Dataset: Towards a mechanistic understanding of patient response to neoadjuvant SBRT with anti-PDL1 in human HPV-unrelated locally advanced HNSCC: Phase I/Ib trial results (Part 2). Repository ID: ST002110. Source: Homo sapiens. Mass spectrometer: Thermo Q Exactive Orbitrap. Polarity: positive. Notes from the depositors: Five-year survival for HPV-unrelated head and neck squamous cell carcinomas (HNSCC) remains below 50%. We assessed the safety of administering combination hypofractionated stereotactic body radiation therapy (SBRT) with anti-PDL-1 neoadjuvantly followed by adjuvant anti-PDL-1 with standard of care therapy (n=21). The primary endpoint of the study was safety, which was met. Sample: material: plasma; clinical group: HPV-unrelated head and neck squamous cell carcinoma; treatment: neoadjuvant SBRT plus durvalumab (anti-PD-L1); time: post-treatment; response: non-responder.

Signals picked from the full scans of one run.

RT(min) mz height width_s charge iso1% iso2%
3.98 166.476 1.4e5 10 - - -
3.98 113.007 1.2e5 8 - - -
3.98 89.002 1.2e5 3 - - -
3.98 124.977 1.0e5 3 - - -
3.98 109.989 1.0e5 5 - - -
3.98 284.833 8.3e4 10 - - -
3.98 125.038 7.6e4 11 - - -
3.98 192.964 7.6e4 4 - - -
3.98 147.984 7.4e4 9 - - -
3.98 171.964 7.3e4 4 - - -
3.98 119.025 3.3e5 11 - - -
3.98 196.993 2.7e5 5 - - -
3.98 140.961 2.3e5 10 - - -
3.98 145.985 1.9e5 18 - - -
3.98 247.943 1.8e5 6 - - -
3.98 165.994 1.1e5 14 - - -
3.98 300.826 9.9e4 7 - - -
3.98 108.517 9.5e4 3 - - -
3.98 230.005 7.7e4 3 - - -
3.99 98.016 2.6e5 3 - - -
3.99 105.016 9.1e4 7 - - -
3.99 220.040 6.7e4 3 - - -
3.99 90.005 3.2e5 7 - - -
3.99 169.997 2.3e5 17 - - -
3.99 287.979 2.0e5 6 - - -
3.99 193.989 1.6e5 13 - - -
3.99 159.989 1.5e5 17 - - -
3.99 322.883 1.4e5 10 - - -
3.99 117.024 1.3e5 8 - - -
3.99 108.015 1.2e5 7 - - -
3.99 289.889 1.1e5 7 - - -
3.99 311.970 9.8e4 4 - - -
3.99 191.962 9.2e4 6 - - -
3.99 288.890 8.4e4 6 - - -
3.99 112.522 8.2e4 7 - - -
3.99 140.011 6.4e4 3 - - -
3.99 130.086 6.4e4 3 - - -
4.00 330.915 3.2e5 8 - - -
4.00 135.992 3.2e5 15 - - -
4.00 168.484 2.2e5 3 - - -
4.00 197.001 1.8e5 11 - - -
4.00 96.515 1.6e5 3 - - -
4.00 285.893 1.4e5 3 - - -
4.00 296.859 1.3e5 6 - - -
4.00 258.886 1.1e5 9 - - -
4.00 100.932 1.1e5 9 - - -
4.00 145.954 1.0e5 17 - - -
4.00 67.996 1.0e5 10 - - -
4.00 95.973 9.3e4 10 - - -
4.00 128.970 6.0e4 3 - - -
4.00 98.984 1.7e5 29 - - -
4.00 327.918 1.4e5 7 - - -
4.00 159.964 6.6e4 1 - - -
4.00 213.946 5.3e4 2 - - -
4.01 144.043 7.7e4 23 - - -
4.01 280.931 7.3e4 2 - - -
4.01 129.954 6.9e4 11 - - -
4.01 72.937 3.4e5 4 - - -
4.01 125.964 2.3e5 12 - - -
4.01 234.956 1.9e5 10 - - -
4.01 182.962 1.7e5 11 - - -
4.01 103.955 1.4e5 18 - - -
4.01 101.509 1.4e5 2 - - -
4.01 325.860 8.1e4 4 - - -
4.01 334.911 6.3e4 4 - - -
4.02 299.912 2.8e5 12 - - -
4.02 193.504 2.1e5 6 - - -
4.02 125.972 1.6e5 18 - - -
4.02 188.512 1.6e5 12 - - -
4.02 167.991 1.2e5 7 - - -
4.02 490.996 9.6e4 11 - - -
4.02 567.114 9.2e4 12 - - -
4.02 114.961 8.6e4 8 - - -
4.02 73.532 8.2e4 5 - - -
4.02 179.506 8.0e4 2 - - -
4.02 307.889 6.2e4 3 - - -
4.02 228.013 5.2e4 4 - - -
4.02 304.891 3.2e5 11 - - -
4.02 183.982 1.1e5 5 - - -
4.02 197.013 9.5e4 10 - - -
4.02 92.006 9.4e4 4 - - -
4.02 108.524 5.9e4 6 - - -
4.03 201.991 2.2e5 12 - - -
4.03 138.990 1.7e5 2 - - -
4.03 142.962 1.4e5 10 - - -
4.03 267.901 1.3e5 7 - - -
4.03 108.961 1.0e5 12 - - -
4.03 125.956 8.2e4 6 - - -
4.03 292.867 7.8e4 6 - - -
4.03 177.087 5.5e4 3 - - -
4.03 227.015 5.1e4 3 - - -
4.03 276.896 1.7e5 11 - - -
4.03 235.972 1.3e5 2 - - -
4.03 89.002 1.1e5 4 - - -
4.03 404.816 7.6e4 5 - - -
4.03 229.011 7.2e4 4 - - -
4.03 168.994 6.6e4 3 - - -
4.03 94.547 6.1e4 7 - - -
4.04 91.008 1.2e5 5 - - -
4.04 123.055 5.0e4 3 - - -
4.04 133.033 9.5e4 3 - - -
4.05 138.991 2.1e5 3 - - -
4.05 205.045 1.3e5 13 - - -
4.06 155.974 1.8e5 16 - - -
4.06 167.982 1.7e5 15 - - -
4.06 113.518 1.5e5 3 - - -
4.06 295.896 1.5e5 9 - - -
4.06 163.998 1.2e5 22 - - -
4.06 217.954 1.2e5 16 - - -
4.06 277.965 8.2e4 5 - - -
4.06 251.928 7.2e4 8 - - -
4.06 251.074 6.2e4 4 - - -
4.06 367.991 5.8e4 1 - - -
4.06 219.018 5.4e4 8 - - -
4.06 266.122 4.8e4 7 - - -
4.06 168.995 4.4e4 4 - - -
4.06 126.955 2.5e5 19 - - -
4.06 181.996 1.1e5 10 - - -
4.06 184.933 8.2e4 12 - - -
4.06 303.883 7.9e4 13 - - -
4.06 250.075 5.9e4 8 - - -
4.06 280.932 5.8e4 7 - - -
4.07 197.992 3.3e5 15 - - -
4.07 138.480 2.4e5 10 - - -
4.07 121.971 9.6e4 17 - - -
4.07 172.996 8.1e4 19 - - -
4.07 149.966 7.7e4 15 - - -
4.07 119.514 7.4e4 3 - - -
4.07 151.096 7.0e4 2 - - -
4.07 247.467 6.7e4 1 - - -
4.07 178.009 6.5e4 7 - - -
4.07 140.011 6.2e4 10 - - -
4.07 164.006 5.9e4 17 - - -
4.07 275.938 5.8e4 2 - - -
4.07 217.985 5.6e4 2 - - -
4.07 187.984 4.8e4 3 - - -
4.07 84.057 3.0e5 7 - - -
4.07 204.024 1.6e5 12 - - -
4.07 188.997 1.3e5 19 - - -
4.07 184.961 1.1e5 18 - - -
4.07 109.989 1.0e5 15 - - -
4.07 175.511 1.0e5 8 - - -
4.07 159.962 8.4e4 12 - - -
4.07 122.096 4.8e4 2 - - -
4.08 162.002 1.5e5 22 - - -
4.08 336.909 4.0e4 2 - - -
4.08 100.014 1.3e5 3 - - -
4.08 141.989 1.0e5 4 - - -
4.08 191.992 9.8e4 13 - - -
4.08 170.981 9.4e4 8 - - -
4.08 180.964 6.6e4 12 - - -
4.08 232.005 4.4e4 3 - - -
4.08 124.041 4.3e4 4 - - -
4.08 197.013 3.3e4 3 - - -
4.09 113.518 9.3e4 6 - - -
4.09 164.136 6.1e4 4 - - -
4.09 108.961 4.7e4 5 - - -
4.09 156.966 1.8e5 19 - - -
4.09 220.040 3.9e4 3 - - -
4.10 189.959 3.0e5 21 - - -
4.10 192.990 1.1e5 19 - - -
4.10 236.938 1.0e5 13 - - -
4.10 217.998 1.0e5 18 - - -
4.10 176.927 6.2e4 9 - - -
4.10 241.998 5.2e4 18 - - -
4.10 181.993 4.8e4 4 - - -
4.10 230.982 6.9e4 13 - - -
4.10 101.010 3.9e4 3 - - -
4.11 185.115 1.7e5 16 - - -
4.11 168.016 3.8e4 2 - - -
4.12 200.991 2.0e5 14 - - -
4.12 132.032 8.4e4 2 - - -
4.12 117.934 5.8e4 11 - - -
4.12 297.861 5.7e4 8 - - -
4.12 98.060 3.5e4 4 - - -
4.12 354.285 3.4e4 4 - - -
4.12 112.987 5.5e4 6 - - -
4.12 307.889 5.5e4 9 - - -
4.12 156.976 4.8e4 4 - - -
4.12 177.087 4.8e4 10 - - -
4.12 128.971 4.1e4 14 - - -
4.13 73.532 4.7e4 9 - - -
4.13 88.509 2.9e5 4 - - -
4.13 72.937 1.2e5 8 - - -
4.13 164.995 1.2e5 19 - - -
4.13 187.960 6.7e4 12 - - -
4.13 135.084 3.9e4 6 - - -
4.14 120.025 8.4e4 6 - - -
4.14 136.022 4.9e4 9 - - -
4.14 247.467 4.6e4 4 - - -
4.14 125.038 4.6e4 11 - - -
4.14 180.034 5.7e4 13 - - -
4.14 156.981 5.4e4 16 - - -
4.14 159.006 4.3e4 5 - - -
4.14 251.074 3.9e4 3 - - -
4.15 124.977 3.6e4 4 - - -
4.15 173.078 4.9e4 10 - - -
4.15 101.011 2.7e4 3 - - -
4.16 175.012 3.3e4 6 - - -
4.16 161.003 1.7e5 18 - - -
